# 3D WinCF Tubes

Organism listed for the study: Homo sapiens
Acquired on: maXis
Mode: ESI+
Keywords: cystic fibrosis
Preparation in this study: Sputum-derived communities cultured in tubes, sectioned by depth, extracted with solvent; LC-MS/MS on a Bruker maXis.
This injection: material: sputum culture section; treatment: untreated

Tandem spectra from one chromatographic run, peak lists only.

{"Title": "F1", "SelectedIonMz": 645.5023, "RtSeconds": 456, "mz_values": [101.0721, 133.1031, 148.1372, 175.0908, 190.1306, 194.1231, 208.1207, 211.1023, 254.0974, 319.2348, 323.2537, 329.2461, 341.2182, 341.3007, 342.2128, 342.9332, 343.2182, 344.2290, 345.2366, 345.2834, 346.2426, 347.2192, 347.2509, 348.2582, 349.2717, 351.2807, 353.2431, 360.2151, 363.0616, 369.2541, 379.2301, 431.2223, 461.3015, 507.3495, 586.3018, 643.3865], "intensity_values": [52, 51, 49, 49, 48, 58, 49, 57, 44, 41, 40, 43, 56, 43, 140, 49, 134, 93, 999, 86, 309, 73, 83, 72, 58, 56, 45, 46, 45, 52, 49, 43, 41, 42, 50, 45]}

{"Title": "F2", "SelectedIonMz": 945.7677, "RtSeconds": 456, "mz_values": [184.0663, 214.0644, 232.0703, 245.1250, 284.1191, 304.1798, 316.1276, 323.2578, 329.7116, 337.2747, 339.2912, 341.2068, 343.2233, 344.1343, 345.2368, 346.2398, 347.2446, 347.2759, 357.2370, 368.3570, 480.2216, 512.3091, 602.5078, 612.2518, 615.2854, 635.0714, 640.4899, 641.3335, 642.4767, 643.5524, 644.5897, 645.5011, 646.5020, 715.4205, 881.3907, 943.9904], "intensity_values": [25, 23, 23, 23, 28, 25, 23, 46, 24, 25, 43, 135, 34, 25, 999, 205, 57, 27, 26, 25, 24, 26, 26, 25, 26, 28, 36, 25, 25, 26, 27, 43, 30, 25, 29, 33]}

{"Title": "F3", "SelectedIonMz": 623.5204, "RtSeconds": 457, "mz_values": [59.9274, 87.0444, 109.0934, 133.0846, 166.1181, 173.8278, 177.1193, 179.1223, 184.0699, 186.1389, 202.1165, 204.0911, 235.0931, 294.1780, 319.2254, 320.2228, 321.1839, 321.2392, 322.2360, 323.2547, 324.2592, 325.2329, 325.2612, 326.1765, 359.2724, 367.6513, 400.1105, 417.4883, 447.3156, 456.2219, 464.1748, 477.9937, 479.2722, 492.2975, 505.3007, 558.0052], "intensity_values": [48, 61, 46, 52, 61, 63, 56, 54, 123, 46, 51, 62, 52, 49, 97, 103, 54, 54, 55, 999, 231, 61, 91, 55, 48, 51, 54, 57, 48, 60, 52, 50, 57, 50, 54, 52]}

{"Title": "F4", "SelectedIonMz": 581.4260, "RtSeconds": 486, "mz_values": [140.0653, 142.1196, 142.9478, 155.0091, 162.0822, 169.1010, 171.0323, 183.0521, 197.0144, 224.1120, 226.0804, 236.1980, 246.1471, 246.1877, 256.1519, 264.2610, 266.2100, 267.2651, 290.2164, 301.1472, 301.1748, 302.0996, 302.2086, 303.2092, 304.2217, 321.2271, 327.3231, 337.2623, 342.2123, 372.2436, 376.2006, 377.2152, 389.2786, 395.3586, 430.2820, 508.4161], "intensity_values": [101, 116, 90, 118, 82, 112, 84, 123, 87, 95, 80, 107, 106, 118, 90, 109, 94, 97, 112, 95, 82, 82, 999, 189, 85, 95, 84, 92, 78, 169, 99, 89, 89, 112, 116, 80]}

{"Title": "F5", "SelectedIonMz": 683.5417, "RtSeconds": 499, "mz_values": [89.0722, 95.0568, 140.0652, 147.0697, 161.1294, 161.8367, 180.1375, 183.1139, 184.0722, 185.0774, 188.1077, 204.0628, 213.7679, 236.9653, 238.0529, 258.2015, 268.1724, 294.1202, 313.2150, 325.2690, 337.1599, 353.2631, 353.3132, 354.2675, 354.3028, 356.2759, 373.3449, 383.2619, 386.2603, 477.3466, 543.5002, 553.3177, 608.3845, 638.4072, 663.4471, 681.5532], "intensity_values": [138, 136, 120, 107, 127, 113, 107, 180, 111, 154, 118, 111, 147, 142, 113, 113, 107, 120, 118, 111, 120, 999, 265, 452, 162, 116, 142, 116, 109, 120, 116, 189, 189, 116, 131, 118]}

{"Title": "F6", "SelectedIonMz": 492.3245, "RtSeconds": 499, "mz_values": [56.0568, 95.0820, 103.0503, 121.0613, 137.0584, 139.0712, 152.0557, 157.0052, 162.0618, 175.1460, 179.0666, 185.0779, 186.0902, 191.1572, 200.0307, 203.0871, 207.0897, 212.1405, 225.0294, 236.1612, 237.1214, 251.0463, 251.0772, 251.1204, 252.0418, 307.1099, 309.1089, 315.1564, 323.2501, 349.1194, 363.1730, 364.1721, 403.2541, 419.2342, 421.2540, 476.2919], "intensity_values": [169, 314, 164, 129, 143, 335, 160, 138, 131, 143, 232, 244, 185, 134, 129, 143, 134, 131, 131, 131, 169, 921, 152, 129, 235, 999, 155, 134, 129, 160, 760, 333, 141, 361, 155, 134]}

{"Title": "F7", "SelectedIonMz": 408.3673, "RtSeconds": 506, "mz_values": [89.0552, 91.0530, 95.0839, 97.0793, 99.0399, 104.1043, 121.1050, 124.9998, 127.0523, 133.0846, 145.9893, 147.1083, 149.0168, 149.1357, 151.0963, 152.1145, 159.1095, 163.1442, 173.1288, 179.0730, 183.0680, 183.1084, 184.0708, 195.1201, 209.0883, 223.1308, 253.1888, 263.2503, 264.2667, 265.2699, 273.2581, 298.2596, 314.2148, 353.3029, 354.2002, 362.3309], "intensity_values": [128, 101, 151, 115, 90, 122, 120, 214, 145, 103, 105, 134, 134, 109, 252, 126, 136, 109, 122, 105, 101, 153, 999, 128, 94, 107, 124, 92, 355, 145, 124, 122, 111, 113, 90, 151]}

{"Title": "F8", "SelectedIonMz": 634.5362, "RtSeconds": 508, "mz_values": [61.0732, 103.9056, 116.0679, 135.1127, 140.1381, 184.0717, 242.2794, 249.1626, 282.2812, 287.0012, 293.1834, 295.1063, 303.1441, 304.2639, 305.2655, 342.2709, 350.2399, 352.2578, 353.2021, 353.2668, 354.2002, 356.2909, 357.2445, 365.2200, 374.1673, 401.1571, 463.3018, 489.3911, 519.4246, 520.4218, 566.1848, 567.3963, 581.4506, 605.2482, 616.4842, 633.0242], "intensity_values": [114, 97, 114, 121, 115, 183, 95, 123, 97, 97, 93, 105, 126, 225, 92, 99, 92, 115, 114, 999, 99, 92, 169, 93, 95, 99, 125, 99, 103, 101, 93, 99, 95, 126, 99, 110]}

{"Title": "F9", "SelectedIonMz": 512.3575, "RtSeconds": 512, "mz_values": [84.0426, 86.0919, 99.0399, 113.0699, 115.0870, 121.0656, 127.0412, 144.0632, 153.0894, 154.0674, 165.0515, 182.0812, 183.0835, 184.0713, 200.1261, 201.0836, 201.1343, 210.0735, 238.0160, 238.1411, 266.1372, 284.1487, 285.1554, 292.2447, 294.2055, 308.1380, 327.1646, 340.2093, 354.2252, 381.2602, 382.2212, 396.2733, 397.2797, 405.3484, 410.2836, 510.3897], "intensity_values": [173, 221, 161, 138, 147, 145, 154, 221, 152, 135, 266, 586, 150, 138, 769, 152, 275, 209, 138, 999, 266, 294, 261, 185, 330, 218, 299, 142, 290, 187, 159, 223, 145, 150, 157, 166]}

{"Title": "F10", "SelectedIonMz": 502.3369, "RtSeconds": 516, "mz_values": [86.0919, 100.0694, 133.0617, 135.0782, 139.0718, 151.0722, 153.0926, 161.0588, 162.0695, 165.0864, 166.0977, 175.0700, 179.0679, 181.1198, 190.1061, 197.0824, 198.0863, 204.0714, 207.1384, 208.1311, 215.0473, 221.0454, 221.0792, 235.1329, 236.1321, 239.0869, 253.1826, 278.2195, 351.2213, 376.3315, 390.0318, 392.2083, 393.2126, 455.3227, 465.3109, 500.3695], "intensity_values": [142, 156, 208, 132, 132, 368, 171, 284, 146, 321, 123, 228, 773, 331, 123, 999, 152, 132, 130, 224, 255, 156, 214, 166, 193, 314, 125, 146, 144, 121, 121, 130, 136, 134, 154, 142]}

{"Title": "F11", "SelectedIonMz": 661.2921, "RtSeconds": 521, "mz_values": [109.1288, 120.9629, 133.0871, 150.0524, 155.0536, 156.0800, 161.9860, 180.9816, 182.1173, 184.0700, 205.0779, 261.0522, 265.1083, 273.1860, 279.2649, 292.1667, 307.1680, 316.1595, 335.2219, 337.2294, 337.2768, 341.1319, 349.2273, 350.2607, 495.2755, 519.3976, 521.4535, 523.4662, 567.2592, 577.0684, 585.2606, 586.9665, 601.9373, 607.3776, 659.2856, 659.4153], "intensity_values": [54, 36, 42, 48, 33, 50, 45, 47, 41, 155, 33, 42, 39, 49, 38, 37, 40, 34, 68, 34, 45, 42, 38, 40, 42, 34, 39, 34, 47, 45, 50, 34, 53, 54, 999, 57]}

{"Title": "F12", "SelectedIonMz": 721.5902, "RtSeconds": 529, "mz_values": [86.0952, 95.0782, 104.1105, 105.0680, 107.8885, 109.9799, 124.9993, 140.0595, 141.0670, 155.0116, 184.0728, 185.0759, 186.0783, 211.0881, 249.2601, 281.1317, 310.3546, 313.2596, 315.1990, 332.2253, 336.2264, 339.1466, 350.2386, 366.1440, 400.2144, 411.2332, 437.2455, 464.3468, 543.5006, 576.5060, 577.5229, 578.5108, 579.5504, 605.5433, 606.6287, 721.5794], "intensity_values": [32, 26, 31, 26, 33, 39, 26, 27, 26, 24, 999, 101, 32, 31, 31, 25, 27, 30, 25, 28, 28, 35, 27, 30, 25, 27, 29, 30, 25, 34, 47, 35, 32, 123, 25, 53]}

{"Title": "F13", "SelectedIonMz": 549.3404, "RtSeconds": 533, "mz_values": [97.0403, 101.0523, 165.1156, 180.8615, 184.0730, 189.1195, 193.1304, 203.0562, 207.0671, 219.1376, 225.0814, 230.1457, 235.1342, 236.1364, 265.0648, 276.1612, 305.1518, 336.1736, 344.2418, 377.1876, 378.2332, 392.3598, 421.2300, 434.2525, 437.2094, 438.2314, 485.2820, 489.3184, 490.3214, 491.2449, 493.3178, 546.3754, 547.3029, 547.3570, 547.3885, 549.3400], "intensity_values": [123, 154, 149, 154, 210, 123, 135, 135, 220, 151, 312, 123, 250, 156, 132, 338, 135, 128, 158, 222, 213, 128, 142, 229, 366, 154, 146, 241, 279, 139, 161, 182, 142, 184, 234, 999]}

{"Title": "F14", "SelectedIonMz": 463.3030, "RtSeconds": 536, "mz_values": [68.9792, 89.0572, 97.0657, 105.0680, 109.0604, 119.0792, 122.0542, 123.1129, 130.0999, 133.0619, 151.0827, 155.1453, 156.0652, 165.1691, 181.0421, 182.0571, 183.0683, 195.1418, 199.0505, 203.1071, 231.2869, 239.0552, 239.1492, 281.0451, 291.2468, 324.2805, 333.1643, 349.1569, 351.1786, 352.1273, 352.1811, 356.2424, 363.1604, 461.1354, 461.3831, 463.3027], "intensity_values": [25, 33, 35, 30, 25, 31, 45, 28, 28, 30, 25, 27, 30, 25, 31, 48, 31, 34, 34, 27, 27, 47, 28, 28, 27, 34, 54, 25, 313, 39, 43, 43, 25, 28, 28, 999]}

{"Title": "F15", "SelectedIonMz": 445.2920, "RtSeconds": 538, "mz_values": [87.9706, 97.0970, 105.0762, 108.0475, 113.1355, 123.1084, 151.1086, 154.0651, 175.0672, 175.1145, 197.1064, 215.1828, 241.1639, 254.2402, 261.1647, 277.0977, 277.1180, 295.1577, 303.2274, 313.1659, 313.2010, 332.1563, 333.1667, 334.1643, 335.1628, 337.1758, 338.2925, 371.2126, 377.2963, 381.0471, 387.1635, 388.2294, 389.2303, 389.2903, 390.2518, 445.2920], "intensity_values": [83, 91, 88, 106, 91, 108, 112, 80, 108, 124, 111, 111, 91, 91, 95, 155, 91, 88, 116, 116, 117, 103, 217, 150, 101, 90, 73, 86, 90, 96, 85, 95, 332, 121, 98, 999]}

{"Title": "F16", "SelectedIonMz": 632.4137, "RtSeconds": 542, "mz_values": [123.0445, 205.0836, 209.1460, 210.0727, 218.1528, 223.0948, 224.0942, 233.0805, 251.0900, 252.0879, 252.1166, 269.0992, 270.1025, 279.1521, 291.0886, 327.2226, 335.2176, 351.2144, 369.2201, 442.2495, 458.2485, 460.2656, 463.2332, 464.2428, 502.2639, 503.3533, 515.3344, 519.2767, 520.2911, 573.3936, 575.3528, 576.3616, 629.4247, 630.4011, 630.4966, 632.4103], "intensity_values": [138, 413, 160, 136, 140, 207, 193, 415, 999, 278, 138, 691, 237, 146, 166, 397, 162, 146, 138, 154, 134, 245, 618, 138, 172, 156, 227, 203, 146, 138, 426, 158, 229, 247, 136, 904]}

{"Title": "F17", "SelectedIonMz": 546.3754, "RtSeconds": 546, "mz_values": [133.0605, 135.1149, 137.0557, 171.0974, 189.0551, 190.0595, 192.0791, 207.0636, 208.0665, 208.1181, 211.0910, 219.1699, 219.2111, 225.0735, 250.2591, 258.1538, 276.1478, 300.1476, 308.3128, 322.1647, 364.1612, 378.2314, 416.2413, 432.2452, 434.2542, 435.2508, 470.8719, 476.3052, 505.3237, 506.2043, 509.4027, 517.3657, 543.3337, 544.3511, 544.4324, 546.3757], "intensity_values": [139, 88, 76, 71, 80, 79, 77, 72, 74, 75, 72, 74, 77, 228, 71, 71, 74, 77, 76, 126, 79, 122, 71, 88, 211, 123, 74, 77, 84, 91, 71, 70, 72, 146, 81, 999]}

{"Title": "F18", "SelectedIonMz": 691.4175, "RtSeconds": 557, "mz_values": [98.9787, 118.0942, 149.0218, 151.1258, 155.0067, 157.0801, 165.1104, 184.0719, 185.0745, 207.1357, 213.0827, 216.9185, 233.0285, 271.2479, 279.1184, 304.1802, 309.1616, 315.1673, 357.2525, 361.2916, 362.9067, 379.2102, 399.2924, 400.3418, 446.1848, 447.1843, 489.3141, 551.4261, 551.5195, 579.5642, 614.3940, 653.2748, 688.4955, 688.5621, 689.5013, 691.4183], "intensity_values": [71, 70, 57, 66, 56, 56, 89, 181, 56, 58, 75, 65, 61, 60, 107, 57, 59, 82, 69, 59, 61, 57, 58, 68, 120, 70, 57, 61, 64, 58, 71, 58, 103, 57, 91, 999]}

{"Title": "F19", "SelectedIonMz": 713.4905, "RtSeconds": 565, "mz_values": [81.0656, 86.0938, 95.0840, 108.0868, 109.0998, 121.9422, 124.9993, 137.1283, 184.0705, 239.2348, 246.1502, 261.1398, 268.1498, 286.1352, 296.1284, 321.1827, 332.1473, 333.1825, 334.1613, 337.2745, 338.2829, 350.1625, 352.1719, 390.2236, 408.2379, 464.3039, 482.3124, 523.3375, 564.3863, 573.4999, 575.5040, 575.6131, 576.4968, 634.4459, 654.4691, 655.4450], "intensity_values": [139, 139, 159, 170, 133, 147, 178, 261, 999, 133, 239, 137, 163, 206, 139, 145, 268, 135, 402, 186, 135, 194, 208, 192, 233, 178, 137, 133, 137, 272, 887, 168, 409, 202, 165, 215]}

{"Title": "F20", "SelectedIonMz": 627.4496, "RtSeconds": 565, "mz_values": [101.0670, 176.1499, 182.0809, 185.0802, 190.1637, 205.1406, 215.0896, 233.0805, 233.1231, 234.0782, 234.1490, 244.1262, 247.1250, 251.0905, 260.1217, 261.1519, 266.1348, 269.1008, 273.1335, 284.1410, 288.1208, 289.1202, 290.1357, 302.1507, 306.1346, 308.1491, 309.1580, 312.2976, 325.1684, 339.1926, 357.0570, 364.2124, 367.1679, 369.2658, 438.2791, 460.2700], "intensity_values": [562, 118, 118, 132, 150, 130, 128, 120, 158, 128, 168, 218, 130, 629, 120, 126, 430, 338, 140, 144, 148, 150, 208, 120, 130, 999, 180, 122, 126, 128, 144, 270, 128, 122, 160, 116]}

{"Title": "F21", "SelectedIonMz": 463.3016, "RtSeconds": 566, "mz_values": [105.0692, 113.0594, 137.0910, 156.0702, 172.0712, 184.0863, 198.9976, 233.1498, 256.1169, 275.1973, 291.1959, 307.7092, 315.1919, 327.2368, 339.1047, 351.1757, 352.1794, 354.3464, 362.2291, 376.1774, 384.3564, 402.2889, 407.2360, 407.4406, 407.8901, 420.2344, 420.2756, 421.0788, 421.8174, 422.2013, 426.3203, 460.2607, 460.3243, 461.3446, 461.4554, 463.3017], "intensity_values": [132, 156, 179, 174, 112, 138, 101, 119, 145, 96, 148, 125, 169, 156, 119, 402, 132, 148, 106, 117, 99, 138, 101, 127, 91, 93, 145, 99, 112, 130, 106, 99, 91, 130, 166, 999]}

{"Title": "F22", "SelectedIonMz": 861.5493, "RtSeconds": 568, "mz_values": [133.1017, 184.0719, 236.8340, 244.1428, 265.9798, 267.2572, 283.9955, 321.0312, 415.1768, 416.1758, 425.3769, 463.3134, 470.8978, 471.2378, 471.3117, 472.2340, 478.2682, 527.3019, 528.3084, 529.3139, 563.2169, 577.5129, 581.2385, 583.2379, 583.3618, 605.5458, 619.2811, 637.2882, 638.3020, 673.6076, 675.3199, 675.3708, 731.4148, 790.5217, 824.6141, 859.5828], "intensity_values": [89, 999, 104, 111, 98, 93, 115, 94, 231, 163, 89, 155, 91, 517, 90, 142, 98, 342, 234, 96, 180, 118, 336, 128, 97, 115, 163, 308, 97, 111, 90, 106, 217, 110, 106, 129]}

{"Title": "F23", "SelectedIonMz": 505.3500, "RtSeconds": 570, "mz_values": [121.0986, 131.0744, 137.0562, 143.0763, 145.1093, 177.1646, 180.1697, 208.0923, 208.9678, 219.0522, 219.2141, 225.0982, 243.1066, 279.0818, 279.2153, 285.1054, 295.2842, 314.2751, 370.3746, 373.9601, 375.2144, 391.2078, 392.2180, 393.2242, 393.2699, 394.2333, 400.3617, 404.3091, 419.3553, 445.3299, 500.9587, 502.3879, 503.2851, 503.3374, 503.4533, 505.3460], "intensity_values": [172, 98, 147, 137, 112, 119, 116, 109, 105, 142, 116, 105, 137, 107, 142, 109, 109, 158, 126, 147, 112, 203, 149, 410, 95, 203, 130, 105, 95, 100, 119, 98, 296, 275, 102, 999]}

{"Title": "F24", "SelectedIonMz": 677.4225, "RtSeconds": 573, "mz_values": [103.1028, 120.9607, 123.1128, 133.0779, 137.1329, 139.0835, 179.0666, 184.0720, 189.0905, 205.0836, 233.2256, 235.0963, 258.0642, 263.0924, 279.0855, 293.1733, 293.2090, 296.2309, 465.2336, 475.2860, 495.2677, 496.2668, 505.2759, 506.2813, 533.4171, 533.4905, 545.4066, 562.3521, 617.4005, 618.4126, 663.4560, 674.4642, 674.6661, 675.2678, 675.4564, 677.4255], "intensity_values": [91, 79, 83, 83, 98, 79, 98, 84, 94, 80, 86, 94, 95, 95, 261, 87, 182, 84, 81, 81, 93, 94, 194, 97, 83, 97, 86, 91, 170, 114, 115, 163, 83, 81, 189, 999]}

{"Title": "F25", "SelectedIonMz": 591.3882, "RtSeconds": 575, "mz_values": [87.0388, 95.0840, 109.0986, 123.1128, 133.0813, 177.0872, 183.1757, 184.0808, 207.0639, 208.0631, 221.1311, 246.0347, 254.0770, 268.3026, 278.1597, 279.0788, 281.1682, 282.1790, 310.3092, 349.1380, 387.2298, 421.2621, 431.3626, 459.3141, 461.2518, 477.2444, 478.2776, 479.2643, 480.2737, 526.5435, 551.4302, 561.3705, 588.4457, 589.3713, 589.4051, 591.3873], "intensity_values": [56, 60, 53, 51, 52, 57, 62, 50, 50, 49, 55, 57, 59, 57, 77, 52, 50, 52, 152, 68, 56, 56, 49, 50, 76, 64, 169, 237, 51, 49, 54, 55, 60, 58, 92, 999]}

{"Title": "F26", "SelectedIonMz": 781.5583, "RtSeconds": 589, "mz_values": [146.9804, 164.0121, 184.0716, 185.0736, 189.0173, 279.1608, 301.1412, 391.2817, 392.2849, 393.2862, 393.3607, 394.2951, 413.2662, 414.2682, 415.2708, 542.4922, 666.4785, 721.4844, 725.5532], "intensity_values": [43, 26, 306, 26, 20, 38, 51, 999, 208, 64, 28, 28, 992, 416, 27, 22, 25, 28, 36]}

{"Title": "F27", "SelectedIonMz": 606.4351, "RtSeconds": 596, "mz_values": [76.8842, 87.0407, 144.0742, 190.1223, 200.1208, 207.1494, 217.1221, 219.1297, 236.1342, 252.1272, 256.3236, 258.1457, 259.1469, 269.2119, 276.1590, 277.1638, 281.1382, 304.1509, 322.1642, 322.3430, 336.1813, 340.1780, 364.1763, 365.1781, 377.1804, 382.1883, 409.2681, 434.2866, 435.2869, 449.3109, 492.3175, 494.3150, 565.4285, 603.3748, 604.5114, 606.4275], "intensity_values": [142, 121, 125, 112, 123, 116, 467, 178, 145, 140, 118, 631, 140, 114, 999, 134, 140, 195, 462, 127, 291, 127, 276, 173, 116, 118, 123, 386, 445, 138, 114, 131, 120, 121, 118, 753]}

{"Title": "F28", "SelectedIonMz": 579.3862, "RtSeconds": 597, "mz_values": [125.0882, 151.1404, 193.0832, 217.1175, 223.1495, 226.0683, 227.2625, 251.1213, 264.2771, 267.2615, 275.2169, 282.2773, 298.1328, 309.3257, 326.2668, 327.8338, 347.1760, 356.1409, 409.1837, 411.3418, 413.2550, 449.3109, 462.3996, 463.3105, 465.2441, 466.2500, 467.2671, 482.3892, 488.4682, 518.3561, 559.5777, 574.3212, 576.4669, 576.5146, 577.3663, 579.3868], "intensity_values": [141, 116, 107, 154, 118, 122, 139, 116, 122, 107, 124, 223, 120, 101, 101, 129, 163, 139, 118, 133, 114, 116, 114, 129, 371, 129, 229, 131, 133, 126, 107, 129, 107, 116, 849, 999]}

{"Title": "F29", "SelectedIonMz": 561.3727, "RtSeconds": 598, "mz_values": [101.0670, 109.0997, 110.0674, 120.0812, 125.0037, 167.1138, 197.0896, 210.1244, 225.1099, 230.1523, 235.1288, 237.1061, 241.8310, 263.1569, 263.2386, 297.1451, 299.3112, 324.3197, 336.1388, 341.3008, 344.8834, 390.1967, 391.2851, 404.3142, 408.1429, 408.3067, 425.3889, 447.6649, 449.2441, 451.2596, 491.3324, 517.3907, 559.3752, 559.4373, 559.5195, 561.3744], "intensity_values": [219, 144, 125, 202, 138, 118, 118, 138, 127, 112, 163, 114, 116, 150, 127, 135, 161, 148, 144, 140, 125, 114, 133, 138, 172, 215, 122, 133, 230, 131, 114, 176, 245, 348, 228, 999]}

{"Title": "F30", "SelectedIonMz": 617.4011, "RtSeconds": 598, "mz_values": [125.0793, 137.1376, 142.0579, 152.0852, 166.0517, 175.1488, 181.1609, 183.1651, 184.9855, 185.1235, 190.1143, 203.1496, 239.1676, 241.1855, 262.0746, 279.0989, 281.0817, 281.1183, 320.0844, 335.2128, 375.1360, 377.2229, 393.1533, 412.8915, 433.2145, 451.3866, 451.5175, 502.5168, 504.4258, 505.2764, 506.2719, 507.2831, 572.6029, 615.4888, 615.5823, 617.4030], "intensity_values": [47, 52, 49, 59, 66, 48, 71, 48, 75, 53, 64, 58, 59, 64, 58, 53, 90, 61, 52, 50, 69, 60, 49, 68, 47, 50, 51, 48, 52, 242, 89, 71, 56, 63, 101, 999]}
